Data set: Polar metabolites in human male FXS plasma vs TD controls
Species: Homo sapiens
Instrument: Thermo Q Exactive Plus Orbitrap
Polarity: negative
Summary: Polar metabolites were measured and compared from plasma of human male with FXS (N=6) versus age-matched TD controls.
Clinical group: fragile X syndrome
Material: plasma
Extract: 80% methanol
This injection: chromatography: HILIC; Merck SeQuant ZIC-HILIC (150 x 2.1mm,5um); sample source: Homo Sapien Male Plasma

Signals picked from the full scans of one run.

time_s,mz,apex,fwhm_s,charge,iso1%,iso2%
14,94.003,3.7e5,6,-,-,-
14,97.003,2.0e5,6,-,-,-
14,140.045,1.8e5,6,-,-,-
14,115.014,1.6e5,6,-,-,-
14,100.998,1.5e5,4,-,-,-
14,94.040,1.2e5,14,-,-,-
14,84.019,1.1e5,7,-,-,-
14,123.030,1.0e5,10,-,-,-
14,172.051,1.0e5,13,-,-,-
14,141.029,1.0e5,9,-,-,-
14,218.104,1.0e5,20,-,-,-
14,124.014,1.0e5,6,-,-,-
14,155.045,9.8e4,7,-,-,-
14,180.077,9.7e4,23,-,-,-
14,76.987,9.7e4,14,-,-,-
14,125.071,9.7e4,22,-,-,-
14,170.046,9.2e4,26,-,-,-
14,189.041,9.0e4,12,-,-,-
14,178.073,8.9e4,22,-,-,-
14,154.061,8.7e4,12,-,-,-
14,197.083,8.6e4,13,-,-,-
14,165.041,8.5e4,30,-,-,-
14,119.043,8.1e4,9,-,-,-
14,135.038,7.9e4,7,-,-,-
14,158.054,7.9e4,22,-,-,-
14,126.030,7.9e4,10,-,-,-
14,115.029,7.6e4,16,-,-,-
14,217.073,7.6e4,19,-,-,-
14,221.104,7.2e4,4,-,-,-
15,172.070,6.8e4,23,-,-,-
21,76.003,2.6e5,10,-,-,-
21,106.036,7.1e4,30,-,-,-
22,105.045,7.3e5,22,-,-,-
22,235.953,6.8e4,10,-,-,-
24,114.935,6.5e4,14,-,-,-
28,131.035,6.4e5,7,-,-,-
31,84.019,8.0e4,17,-,-,-
31,94.040,7.1e4,14,-,-,-
33,115.014,6.5e4,6,-,-,-
34,143.070,7.2e4,43,-,-,-
